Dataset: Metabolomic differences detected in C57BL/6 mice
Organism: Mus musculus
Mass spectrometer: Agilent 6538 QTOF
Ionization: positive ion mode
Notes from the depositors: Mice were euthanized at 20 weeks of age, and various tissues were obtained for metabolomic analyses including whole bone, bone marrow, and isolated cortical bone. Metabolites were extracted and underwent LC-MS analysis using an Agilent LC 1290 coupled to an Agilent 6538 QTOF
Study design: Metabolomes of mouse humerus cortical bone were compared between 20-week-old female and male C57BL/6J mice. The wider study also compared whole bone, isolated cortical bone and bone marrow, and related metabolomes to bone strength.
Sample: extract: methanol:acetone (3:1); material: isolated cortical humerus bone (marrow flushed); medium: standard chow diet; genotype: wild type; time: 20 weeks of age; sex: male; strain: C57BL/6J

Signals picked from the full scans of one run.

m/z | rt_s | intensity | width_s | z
530.303 | 62 | 1.1e5 | 14 | -
136.110 | 62 | 9.2e4 | 8 | -
641.358 | 62 | 9.2e4 | 5 | 1
727.449 | 62 | 7.6e4 | 8 | 1
100.109 | 62 | 5.2e4 | 10 | -
116.102 | 62 | 4.9e4 | 10 | -
186.109 | 62 | 4.6e4 | 5 | -
500.384 | 62 | 3.9e4 | 8 | 1
647.432 | 62 | 2.8e4 | 5 | -
170.114 | 62 | 2.6e4 | 7 | -
807.416 | 62 | 2.5e4 | 7 | -
142.119 | 62 | 2.1e4 | 7 | -
353.223 | 62 | 2.0e4 | 7 | -
456.361 | 62 | 2.0e4 | 8 | -
152.102 | 62 | 1.9e4 | 7 | -
223.150 | 62 | 1.7e4 | 8 | -
598.331 | 62 | 1.7e4 | 10 | -
148.110 | 62 | 1.7e4 | 7 | -
162.123 | 62 | 1.6e4 | 8 | -
137.110 | 62 | 1.5e4 | 8 | -
664.453 | 63 | 1.8e6 | 7 | 1
488.290 | 63 | 2.1e5 | 12 | 1
720.515 | 63 | 1.6e5 | 7 | -
685.386 | 63 | 1.0e5 | 8 | 1
678.466 | 63 | 1.0e5 | 7 | 1
692.598 | 63 | 7.4e4 | 7 | 1
103.074 | 63 | 4.8e4 | 5 | -
267.175 | 63 | 3.1e4 | 12 | -
284.203 | 63 | 2.9e4 | 8 | -
590.226 | 63 | 1.4e4 | 10 | 1
757.573 | 63 | 1.3e4 | 7 | -
122.095 | 64 | 3.6e5 | 11 | -
453.164 | 64 | 7.3e4 | 15 | 1
474.252 | 64 | 1.4e4 | 23 | 1
273.126 | 64 | 1.3e4 | 7 | -
102.127 | 66 | 3.4e5 | 14 | -
312.230 | 66 | 2.0e5 | 12 | -
722.495 | 66 | 7.6e4 | 10 | 1
750.525 | 66 | 7.5e4 | 11 | 1
764.539 | 66 | 6.4e4 | 10 | 1
313.239 | 66 | 3.4e4 | 8 | -
716.441 | 66 | 1.7e4 | 10 | -
714.552 | 66 | 1.3e4 | 10 | -
736.510 | 67 | 1.3e6 | 10 | 1
708.476 | 67 | 9.4e5 | 11 | 1
729.410 | 67 | 8.5e4 | 10 | 1
176.025 | 67 | 2.4e4 | 16 | -
231.117 | 67 | 1.6e4 | 5 | -
354.244 | 70 | 1.5e4 | 7 | 1
766.521 | 71 | 3.7e4 | 16 | 1
232.149 | 71 | 2.3e4 | 26 | -
752.509 | 72 | 3.4e5 | 18 | 1
794.551 | 72 | 6.4e4 | 19 | 1
780.536 | 74 | 8.1e5 | 12 | 1
773.431 | 74 | 3.6e4 | 14 | 1
377.227 | 74 | 2.4e4 | 11 | -
243.117 | 74 | 2.0e4 | 11 | -
808.562 | 74 | 1.8e4 | 20 | -
604.429 | 77 | 1.7e6 | 10 | 1
353.223 | 77 | 1.9e4 | 10 | -
356.256 | 78 | 8.6e4 | 16 | 1
500.290 | 78 | 2.0e4 | 12 | 1
662.473 | 79 | 1.0e5 | 10 | 1
267.056 | 79 | 7.6e4 | 16 | 1
393.219 | 79 | 6.4e4 | 19 | 1
838.573 | 79 | 5.3e4 | 11 | 1
649.602 | 79 | 3.1e4 | 7 | -
444.272 | 79 | 2.2e4 | 16 | 1
528.262 | 79 | 2.0e4 | 11 | 1
134.113 | 79 | 2.0e4 | 25 | -
400.250 | 79 | 1.8e4 | 12 | -
175.150 | 79 | 1.5e4 | 25 | -
310.218 | 79 | 1.4e4 | 8 | -
648.459 | 81 | 2.3e6 | 10 | 1
192.155 | 81 | 2.9e5 | 25 | 1
174.143 | 81 | 1.4e5 | 25 | -
137.041 | 81 | 2.5e4 | 15 | -
235.115 | 81 | 1.8e4 | 14 | 1
114.062 | 81 | 1.6e4 | 12 | -
242.093 | 81 | 1.5e4 | 14 | -
625.489 | 81 | 1.4e4 | 8 | -
326.210 | 81 | 1.3e4 | 14 | 1
824.562 | 82 | 5.2e5 | 11 | 1
342.205 | 82 | 2.7e4 | 14 | 1
156.135 | 82 | 2.6e4 | 26 | 1
817.457 | 82 | 1.9e4 | 10 | 1
231.080 | 82 | 1.5e4 | 14 | -
706.497 | 83 | 8.5e4 | 12 | 1
321.123 | 83 | 6.0e4 | 20 | 1
265.076 | 83 | 3.5e4 | 20 | 1
798.536 | 83 | 1.8e4 | 42 | 1
271.112 | 83 | 1.4e4 | 15 | -
692.488 | 85 | 1.6e6 | 12 | 1
683.421 | 85 | 3.7e4 | 11 | 1
275.107 | 85 | 3.6e4 | 18 | 1
488.298 | 85 | 2.0e4 | 12 | -
669.410 | 86 | 7.2e5 | 11 | 1
685.386 | 86 | 6.0e4 | 11 | 1
192.020 | 86 | 5.2e4 | 19 | 1
666.462 | 86 | 4.6e4 | 11 | 1
533.101 | 86 | 2.7e4 | 19 | 1
678.466 | 86 | 2.7e4 | 10 | -
386.230 | 86 | 2.0e4 | 19 | 1
287.059 | 86 | 2.0e4 | 11 | 1
664.560 | 86 | 1.9e4 | 10 | 1
230.034 | 86 | 1.3e4 | 16 | -
333.182 | 87 | 3.8e4 | 12 | 1
287.053 | 87 | 2.2e4 | 12 | -
319.132 | 89 | 5.7e4 | 25 | 1
882.602 | 89 | 1.7e4 | 19 | 1
347.164 | 89 | 1.4e4 | 19 | -
289.036 | 90 | 9.6e4 | 23 | 1
204.118 | 90 | 8.1e4 | 15 | 1
418.076 | 90 | 3.3e4 | 16 | 1
440.060 | 90 | 2.8e4 | 18 | 1
671.292 | 90 | 2.0e4 | 12 | 1
325.030 | 90 | 1.9e4 | 16 | -
868.586 | 91 | 1.1e5 | 22 | 1
257.097 | 91 | 8.0e4 | 41 | 1
174.010 | 91 | 7.1e4 | 23 | -
727.449 | 91 | 5.4e4 | 12 | 1
363.155 | 91 | 4.3e4 | 38 | 1
736.623 | 91 | 4.1e4 | 19 | -
555.085 | 91 | 2.2e4 | 20 | 1
723.496 | 91 | 1.3e4 | 15 | -
713.437 | 93 | 9.2e5 | 11 | 1
708.476 | 93 | 4.3e5 | 14 | 1
729.410 | 93 | 5.1e4 | 15 | 1
195.117 | 93 | 1.8e4 | 18 | -
840.558 | 94 | 6.8e4 | 29 | 1
160.127 | 94 | 3.2e4 | 19 | 1
841.556 | 97 | 3.1e4 | 41 | 1
173.076 | 100 | 3.9e4 | 23 | -
773.431 | 100 | 2.8e4 | 23 | -
766.521 | 100 | 2.5e4 | 18 | 1
391.188 | 100 | 1.6e4 | 18 | 1
123.088 | 101 | 1.6e5 | 33 | -
771.478 | 101 | 6.5e4 | 14 | 1
757.458 | 102 | 9.0e5 | 14 | 1
752.509 | 102 | 3.0e5 | 16 | 1
104.104 | 102 | 1.7e5 | 18 | 1
245.133 | 106 | 1.6e4 | 60 | -
279.078 | 108 | 1.5e4 | 45 | -
217.097 | 109 | 1.0e6 | 20 | 1
884.586 | 109 | 2.5e4 | 22 | 1
435.215 | 111 | 1.9e4 | 16 | 1
810.551 | 111 | 1.5e4 | 16 | 1
815.500 | 112 | 6.2e4 | 14 | 1
796.533 | 113 | 1.3e5 | 41 | 1
801.487 | 115 | 7.7e5 | 12 | 1
175.016 | 115 | 5.3e4 | 19 | -
197.001 | 116 | 3.6e5 | 23 | 1
243.079 | 116 | 9.1e4 | 11 | 1
825.561 | 116 | 6.6e4 | 14 | -
175.021 | 116 | 6.3e4 | 15 | -
239.142 | 116 | 5.7e4 | 14 | -
284.203 | 116 | 5.5e4 | 14 | 1
327.052 | 116 | 3.8e4 | 10 | 1
631.112 | 116 | 2.0e4 | 11 | 1
371.011 | 116 | 1.9e4 | 20 | 1
265.065 | 116 | 1.7e4 | 29 | 1
392.999 | 116 | 1.5e4 | 20 | -
123.054 | 117 | 2.9e5 | 11 | -
203.011 | 117 | 4.7e4 | 37 | -
912.613 | 117 | 2.1e4 | 30 | 1
399.006 | 117 | 1.5e4 | 12 | 1
407.182 | 119 | 4.2e4 | 22 | 1
429.163 | 119 | 2.1e4 | 25 | -
218.982 | 120 | 7.0e4 | 35 | -
479.241 | 120 | 1.4e4 | 10 | 1
859.529 | 123 | 5.6e4 | 12 | 1
124.086 | 124 | 6.4e5 | 89 | 1
845.516 | 124 | 5.7e5 | 12 | 1
434.250 | 124 | 7.0e4 | 10 | 2
138.097 | 124 | 6.6e4 | 46 | 1
110.031 | 124 | 6.6e4 | 15 | 1
136.013 | 124 | 2.5e4 | 14 | -
261.128 | 126 | 3.0e6 | 19 | 1
153.039 | 126 | 1.5e5 | 15 | -
261.352 | 126 | 1.5e4 | 12 | -
328.230 | 128 | 4.1e4 | 18 | -
137.041 | 128 | 2.8e4 | 20 | -
283.172 | 128 | 1.7e4 | 18 | -
301.122 | 130 | 1.9e4 | 27 | 1
307.156 | 131 | 4.3e4 | 18 | -
473.193 | 132 | 3.4e4 | 20 | 1
203.046 | 134 | 8.1e4 | 15 | -
903.555 | 134 | 3.8e4 | 14 | 1
451.212 | 134 | 2.5e4 | 19 | -
136.045 | 134 | 2.5e4 | 14 | -
438.187 | 134 | 1.5e4 | 22 | -
277.118 | 134 | 1.4e4 | 18 | -
889.538 | 135 | 3.2e5 | 12 | 1
456.264 | 135 | 1.3e5 | 15 | 2
463.274 | 135 | 1.7e4 | 18 | 2
305.154 | 136 | 1.9e6 | 18 | 1
214.136 | 136 | 1.2e5 | 25 | -
233.056 | 138 | 2.4e4 | 19 | -
265.059 | 138 | 1.9e4 | 31 | -
104.990 | 138 | 1.8e4 | 29 | -
345.145 | 139 | 2.7e4 | 18 | 1
977.593 | 141 | 4.2e4 | 19 | 1
137.106 | 141 | 2.5e4 | 14 | -
372.252 | 142 | 5.1e4 | 16 | 1
517.218 | 142 | 2.9e4 | 20 | 1
215.139 | 142 | 1.5e4 | 25 | 1
495.231 | 143 | 2.2e4 | 25 | 1
107.965 | 145 | 6.3e4 | 26 | -
485.282 | 145 | 2.5e4 | 16 | 2
947.577 | 145 | 1.9e4 | 33 | 1
933.562 | 146 | 1.2e5 | 30 | 1
478.275 | 147 | 1.7e5 | 14 | 2
243.936 | 147 | 3.0e4 | 22 | -
349.176 | 149 | 2.5e6 | 15 | -
350.184 | 149 | 3.5e5 | 15 | -
949.538 | 149 | 1.5e4 | 10 | 1
561.239 | 149 | 1.5e4 | 19 | 1
351.180 | 150 | 6.3e4 | 15 | 1
135.001 | 150 | 5.2e4 | 41 | -
327.197 | 150 | 3.1e4 | 16 | 1
123.088 | 151 | 5.7e5 | 60 | -
365.153 | 151 | 1.3e5 | 10 | 1
344.222 | 151 | 1.5e4 | 15 | -
226.948 | 153 | 4.9e4 | 15 | 1
270.975 | 153 | 2.5e4 | 23 | 1
529.310 | 153 | 1.8e4 | 30 | 2
453.157 | 153 | 1.5e4 | 16 | 1
212.997 | 154 | 1.8e4 | 12 | -
158.959 | 154 | 1.7e4 | 16 | -
522.300 | 156 | 8.4e4 | 16 | 2
416.278 | 156 | 3.7e4 | 11 | 1
234.976 | 156 | 2.9e4 | 11 | -
507.300 | 157 | 3.2e4 | 16 | 2
371.219 | 157 | 3.0e4 | 16 | 1
497.812 | 157 | 1.9e4 | 12 | 2
539.262 | 157 | 1.7e4 | 23 | 1
409.178 | 158 | 4.2e5 | 16 | 1
500.290 | 158 | 1.4e5 | 14 | 2
202.987 | 158 | 8.5e4 | 10 | 1
388.249 | 158 | 5.5e4 | 15 | 1
508.280 | 158 | 3.0e4 | 14 | -
316.980 | 158 | 1.6e4 | 7 | -
508.774 | 158 | 1.6e4 | 14 | 2
181.007 | 160 | 2.2e5 | 15 | 1
407.014 | 160 | 1.3e4 | 7 | -
393.206 | 161 | 3.0e6 | 15 | 1
539.052 | 161 | 1.7e4 | 11 | 1
629.086 | 161 | 1.4e4 | 8 | -
339.022 | 161 | 1.4e4 | 11 | -
471.069 | 162 | 3.6e4 | 25 | -
449.087 | 162 | 3.3e4 | 19 | 1
761.129 | 162 | 1.8e4 | 20 | 1
313.048 | 164 | 1.9e5 | 45 | 1
603.105 | 164 | 7.3e4 | 22 | 1
398.020 | 165 | 1.7e4 | 12 | -
688.084 | 166 | 1.8e4 | 11 | 1
644.117 | 168 | 2.5e4 | 12 | 1
196.982 | 168 | 1.7e4 | 19 | 1
159.025 | 169 | 3.4e5 | 20 | 1
110.031 | 169 | 1.3e5 | 22 | 1
119.032 | 169 | 1.1e5 | 22 | -
340.349 | 169 | 1.5e4 | 40 | -
583.285 | 169 | 1.5e4 | 22 | 1
137.041 | 170 | 3.1e6 | 20 | 1
291.062 | 170 | 5.9e5 | 23 | 1
559.140 | 170 | 3.6e5 | 15 | 1
307.041 | 170 | 1.4e5 | 10 | 1
537.164 | 170 | 1.2e5 | 15 | 1
427.105 | 170 | 8.1e4 | 18 | 1
269.083 | 170 | 7.3e4 | 15 | 1
415.250 | 170 | 3.5e4 | 14 | 1
575.116 | 170 | 2.7e4 | 8 | 1
619.078 | 170 | 2.2e4 | 15 | 1
120.017 | 170 | 2.0e4 | 20 | -
597.098 | 170 | 2.0e4 | 10 | 1
174.998 | 170 | 1.7e4 | 12 | -
140.103 | 170 | 1.4e4 | 15 | -
453.201 | 172 | 1.1e6 | 15 | 1
432.274 | 172 | 1.4e5 | 14 | 1
581.128 | 172 | 8.9e4 | 20 | 1
849.201 | 172 | 3.7e4 | 16 | 1
319.132 | 172 | 2.8e4 | 22 | -
530.287 | 173 | 3.3e4 | 16 | 2
460.307 | 175 | 1.9e4 | 15 | 1
438.347 | 175 | 1.7e4 | 7 | -
437.227 | 176 | 3.2e6 | 15 | 1
471.062 | 176 | 2.6e4 | 12 | 1
230.245 | 177 | 1.6e4 | 31 | -
284.290 | 177 | 1.5e4 | 30 | -
329.018 | 183 | 3.8e4 | 40 | 1
138.097 | 184 | 8.3e4 | 22 | -
508.272 | 184 | 1.3e4 | 14 | 1
363.155 | 185 | 8.0e4 | 19 | 1
244.072 | 187 | 3.0e4 | 19 | -
379.127 | 187 | 1.8e4 | 14 | -
205.063 | 188 | 4.4e4 | 23 | 1
544.313 | 188 | 4.3e4 | 30 | 2
552.302 | 188 | 3.3e4 | 20 | 2
426.351 | 188 | 1.4e4 | 22 | 1
481.253 | 190 | 2.9e6 | 14 | 1
497.230 | 190 | 1.3e6 | 14 | 1
476.299 | 190 | 8.1e4 | 14 | 1
130.155 | 190 | 2.7e4 | 33 | 1
504.328 | 190 | 2.0e4 | 15 | 1
549.241 | 191 | 4.6e4 | 15 | 1
400.334 | 191 | 2.5e4 | 23 | 1
503.235 | 191 | 1.5e4 | 15 | -
449.021 | 195 | 3.4e4 | 23 | 1
407.182 | 196 | 1.1e5 | 15 | 1
423.154 | 196 | 2.7e4 | 12 | -
156.100 | 198 | 3.4e4 | 12 | -
541.251 | 200 | 8.1e5 | 8 | 1
103.952 | 200 | 2.3e5 | 14 | 1
593.263 | 200 | 7.0e4 | 8 | 1
520.323 | 200 | 4.1e4 | 7 | 1
226.948 | 200 | 3.6e4 | 11 | 1
574.315 | 200 | 1.9e4 | 20 | 2
135.001 | 200 | 1.6e4 | 20 | -
525.277 | 202 | 2.1e6 | 8 | 1
156.135 | 202 | 2.7e4 | 8 | -
566.325 | 202 | 2.7e4 | 15 | 2
451.205 | 202 | 2.4e4 | 8 | 1
548.353 | 202 | 2.0e4 | 8 | 1
526.410 | 202 | 1.5e4 | 5 | -
142.119 | 202 | 1.3e4 | 22 | -
148.110 | 203 | 2.7e4 | 20 | 1
216.918 | 203 | 2.7e4 | 7 | -
134.093 | 203 | 1.6e4 | 11 | -
102.127 | 205 | 6.6e4 | 12 | 1
206.890 | 205 | 1.4e4 | 5 | -
541.259 | 207 | 2.3e5 | 5 | -
150.123 | 207 | 2.0e4 | 16 | 1
453.164 | 207 | 1.4e4 | 14 | 1
162.123 | 207 | 1.4e4 | 16 | -
214.136 | 210 | 2.2e5 | 12 | 1
136.110 | 211 | 4.6e4 | 15 | -
108.077 | 211 | 2.8e4 | 14 | 1
134.113 | 211 | 1.5e4 | 8 | -
192.155 | 213 | 1.1e5 | 11 | 1
174.143 | 213 | 6.2e4 | 11 | -
118.120 | 213 | 2.7e4 | 12 | 1
120.101 | 214 | 2.9e5 | 5 | 1
102.088 | 214 | 2.5e5 | 7 | 1
160.127 | 214 | 1.1e5 | 8 | 1
101.058 | 214 | 1.6e4 | 5 | -
112.895 | 217 | 3.0e5 | 19 | -
114.891 | 217 | 1.4e5 | 19 | -
116.887 | 217 | 1.5e4 | 23 | -
320.712 | 218 | 1.3e4 | 11 | -
569.309 | 221 | 2.2e5 | 14 | 1
585.277 | 222 | 4.5e5 | 8 | 1
204.118 | 224 | 3.8e4 | 19 | 1
120.097 | 225 | 6.0e4 | 14 | -
104.104 | 228 | 1.1e7 | 27 | 1
243.177 | 228 | 1.5e4 | 11 | -
112.046 | 230 | 8.1e4 | 38 | 1
282.043 | 232 | 5.5e4 | 16 | 1
266.068 | 232 | 3.4e4 | 19 | 1
200.064 | 233 | 3.4e4 | 16 | 1
629.305 | 235 | 7.1e5 | 11 | 1
162.109 | 235 | 1.1e5 | 29 | 1
614.336 | 235 | 9.0e4 | 11 | 1
318.157 | 235 | 1.5e4 | 11 | 2
206.170 | 236 | 7.4e4 | 11 | 1
250.196 | 237 | 6.6e4 | 15 | 1
192.010 | 239 | 6.5e4 | 7 | -
176.035 | 240 | 3.3e4 | 5 | -
154.056 | 241 | 6.6e4 | 15 | 1
136.045 | 241 | 5.4e4 | 8 | -
114.065 | 241 | 2.7e4 | 14 | -
304.116 | 241 | 2.0e4 | 12 | 1
114.062 | 243 | 2.6e4 | 10 | -
263.143 | 243 | 2.0e4 | 14 | -
320.090 | 243 | 1.6e4 | 11 | 1
132.075 | 244 | 8.0e5 | 12 | 1
229.149 | 244 | 1.9e4 | 22 | -
404.079 | 244 | 1.4e4 | 10 | -
148.000 | 245 | 4.1e5 | 10 | 1
126.019 | 245 | 2.0e5 | 10 | 1
163.975 | 245 | 9.1e4 | 10 | 1
523.040 | 245 | 8.4e4 | 8 | 1
773.063 | 245 | 7.2e4 | 7 | 1
398.027 | 245 | 6.9e4 | 10 | 1
420.005 | 245 | 4.4e4 | 7 | 1
795.051 | 245 | 4.1e4 | 8 | 1
273.011 | 245 | 4.0e4 | 8 | -
811.027 | 245 | 3.0e4 | 8 | 1
539.012 | 245 | 2.4e4 | 8 | -
251.032 | 245 | 2.3e4 | 7 | -
435.984 | 247 | 3.6e4 | 11 | 1
545.019 | 247 | 2.5e4 | 8 | -
833.002 | 247 | 2.2e4 | 10 | 1
817.030 | 247 | 2.0e4 | 8 | 1
670.031 | 247 | 1.9e4 | 8 | 1
686.006 | 247 | 1.7e4 | 10 | 1
414.004 | 247 | 1.7e4 | 10 | -
854.987 | 247 | 1.6e4 | 22 | 1
707.995 | 247 | 1.4e4 | 22 | 1
657.354 | 248 | 2.4e5 | 12 | 1
294.997 | 248 | 2.6e4 | 25 | -
